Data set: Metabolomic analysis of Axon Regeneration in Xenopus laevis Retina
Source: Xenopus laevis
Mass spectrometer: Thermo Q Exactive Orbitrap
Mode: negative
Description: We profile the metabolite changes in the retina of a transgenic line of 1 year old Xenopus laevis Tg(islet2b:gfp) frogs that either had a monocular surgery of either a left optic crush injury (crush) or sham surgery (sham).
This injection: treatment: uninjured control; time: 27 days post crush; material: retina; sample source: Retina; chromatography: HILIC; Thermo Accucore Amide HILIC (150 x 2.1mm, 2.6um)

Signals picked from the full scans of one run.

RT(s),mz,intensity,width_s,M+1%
151,112.9844,4.4e6,15,-
151,136.8619,4.4e6,4,-
151,197.8075,3.6e6,4,2
151,195.8104,2.8e6,4,2
151,218.0933,2.4e6,6,12
151,286.0813,2.1e6,4,12
151,223.7982,1.9e6,4,5
151,208.0644,1.9e6,4,10
151,160.8413,1.8e6,4,3
151,155.8734,1.5e6,4,-
151,221.8004,1.4e6,3,1
151,235.0837,1.0e6,4,11
151,256.0497,9.1e5,4,11
151,187.8606,6.0e5,3,-
151,164.8355,5.3e5,4,-
151,190.9280,5.2e5,4,-
151,157.8715,5.0e5,4,-
151,138.8592,4.9e5,3,-
151,158.9902,4.1e5,102,-
151,214.1347,3.9e5,4,14
151,186.1032,3.7e5,4,13
151,201.8017,3.7e5,4,3
151,189.8577,3.6e5,4,-
151,123.9011,3.5e5,3,-
151,200.1190,3.0e5,4,12
151,305.9636,2.4e5,4,11
151,180.8991,2.1e5,4,-
151,381.1606,2.0e5,4,25
151,159.8687,1.9e5,4,-
151,139.0010,1.9e5,9,-
151,421.2271,1.8e5,4,17
151,173.0845,1.8e5,4,9
151,227.7937,1.8e5,4,7
151,193.8152,1.7e5,4,-
151,157.8703,1.7e5,7,-
151,391.1894,1.7e5,10,-
151,205.8394,1.6e5,4,-
151,170.8703,1.6e5,4,-
151,207.8365,1.6e5,4,-
151,180.9726,1.5e5,4,-
151,125.8992,1.4e5,7,8
151,148.0066,1.4e5,4,-
153,212.9789,3.2e5,12,5
153,162.9816,1.8e5,16,-
156,132.8668,6.1e6,4,-
156,134.8643,6.0e6,5,-
156,160.8412,6.9e5,4,-
156,162.8383,6.5e5,4,-
156,138.8592,3.0e5,4,-
156,136.8610,2.9e5,8,-
156,190.9279,2.4e5,3,-
156,123.9010,2.3e5,3,-
156,189.8575,1.8e5,3,-
157,112.9844,1.9e6,5,-
159,112.9844,3.6e6,4,-
159,132.8669,2.5e6,6,-
159,134.8642,1.7e6,4,-
159,82.9529,3.1e5,8,-
160,391.1894,1.7e5,9,21
161,172.0873,1.8e7,5,10
161,134.8644,8.6e6,5,-
161,132.8669,8.2e6,4,-
161,91.0024,5.4e6,8,-
161,197.8075,4.0e6,8,2
161,112.9846,3.9e6,6,-
161,195.8104,2.9e6,8,2
161,136.8619,2.5e6,4,-
161,218.0933,2.1e6,9,13
161,286.0813,1.6e6,5,13
161,208.0644,1.5e6,5,11
161,160.8414,1.4e6,6,-
161,162.8384,1.3e6,3,-
161,155.8734,1.3e6,5,1
161,223.7983,1.1e6,4,-
161,256.0497,9.6e5,5,10
161,235.0837,8.3e5,5,11
161,187.8606,5.0e5,4,-
161,201.8017,3.9e5,5,2
161,164.8355,3.9e5,4,-
161,214.1347,3.8e5,6,16
161,186.1032,3.6e5,4,11
161,138.8593,3.5e5,4,-
161,189.8577,3.2e5,4,-
161,190.9281,3.0e5,4,-
161,165.0005,2.8e5,5,3
161,200.1190,2.8e5,5,14
161,123.9011,2.5e5,4,-
161,193.8151,2.0e5,8,-
161,159.8687,1.7e5,5,-
161,305.9637,1.7e5,4,-
161,173.0845,1.6e5,5,-
161,307.9611,1.6e5,4,-
161,381.1606,1.5e5,5,27
164,91.0024,4.2e6,3,-
165,80.9736,3.1e5,5,-
170,91.0024,3.1e6,5,0
170,80.9736,2.8e5,4,-
172,91.0024,7.0e6,3,0
172,134.8642,4.1e6,4,-
172,136.8621,9.4e5,6,-
172,256.0496,8.7e5,4,11
172,160.8413,6.9e5,4,3
172,155.8733,6.7e5,7,-
172,82.9529,4.4e5,7,-
172,201.8016,3.3e5,13,-
172,187.8605,2.6e5,4,-
172,164.8354,2.1e5,4,-
172,138.8592,1.8e5,4,-
172,189.8576,1.7e5,4,-
172,287.0846,1.6e5,4,-
172,190.9280,1.5e5,6,-
173,112.9844,1.7e6,5,-
176,91.0025,6.7e6,4,0
176,134.8644,2.2e6,3,-
176,162.8384,4.0e5,6,-
176,187.8605,1.5e5,7,-
176,92.0058,1.4e5,7,-
177,112.9844,3.5e6,8,-
177,223.7982,6.9e5,4,-
177,221.8003,5.9e5,6,-
177,212.9788,3.3e5,9,5
177,80.9736,3.3e5,10,-
178,132.8668,1.6e6,4,-
181,91.0024,3.5e6,8,-
181,134.8641,9.9e5,7,-
181,82.9529,2.7e5,6,-
182,172.0872,8.9e6,7,10
182,132.8668,2.2e6,5,-
182,218.0932,1.0e6,8,12
182,160.8412,4.1e5,4,-
182,136.8609,1.9e5,4,-
182,186.1031,1.8e5,8,-
182,214.1346,1.8e5,8,15
182,187.8604,1.6e5,4,-
182,200.1189,1.5e5,8,13
184,80.9736,2.4e5,6,-
186,223.7982,3.2e5,5,-
186,221.8003,2.7e5,5,-
187,132.8668,1.5e6,4,-
189,172.0872,1.6e7,8,10
189,91.0024,4.7e6,5,2
189,197.8074,4.1e6,21,2
189,195.8104,3.0e6,22,2
189,112.9844,3.0e6,27,-
189,218.0932,1.7e6,9,11
189,286.0812,1.2e6,9,13
189,256.0496,1.1e6,8,11
189,162.8383,1.0e6,4,3
189,136.8620,8.5e5,5,-
189,235.0836,6.0e5,9,-
189,155.8733,5.9e5,4,1
189,201.8016,3.9e5,22,-
189,187.8605,3.6e5,8,2
189,214.1346,3.1e5,4,11
189,186.1031,3.1e5,8,11
189,80.9736,2.8e5,9,-
189,200.1189,2.6e5,8,15
189,136.8610,2.1e5,5,-
189,193.8151,1.8e5,22,-
189,138.8592,1.6e5,5,-
189,173.0844,1.5e5,8,11
190,134.8651,4.3e5,6,-
192,132.8668,4.1e6,7,-
192,134.8644,3.7e6,6,-
192,136.8621,9.4e5,4,-
192,160.8413,6.8e5,3,-
192,221.8003,3.0e5,4,-
192,225.7956,1.8e5,10,8
192,190.9279,1.7e5,7,-
192,138.8592,1.5e5,5,-
194,91.0024,4.1e6,14,-
195,80.9736,2.6e5,5,-
200,172.0872,1.6e7,4,10
200,132.8668,4.5e6,3,-
200,134.8644,3.6e6,4,-
200,218.0932,1.6e6,10,12
200,136.8620,1.1e6,4,-
200,160.8412,1.0e6,4,-
200,256.0495,1.0e6,4,-
200,162.8383,9.9e5,4,-
200,155.8733,6.5e5,4,-
200,221.8002,4.1e5,4,-
200,187.8604,4.0e5,4,-
200,223.7983,3.9e5,4,-
200,214.1346,3.2e5,4,14
200,200.1188,2.6e5,4,12
200,189.8575,2.5e5,4,-
200,190.9279,2.3e5,4,-
200,225.7955,2.2e5,4,-
200,138.8591,2.0e5,4,-
200,123.9010,1.9e5,4,-
200,173.0844,1.7e5,4,11
201,134.8640,7.0e5,14,-
203,91.0024,5.5e6,4,1
203,82.9529,4.0e5,29,-
203,84.9499,1.4e5,6,-
204,91.0024,3.6e6,6,2
205,80.9736,2.9e5,7,-
206,134.8642,3.3e6,6,-
206,160.8413,1.1e6,4,4
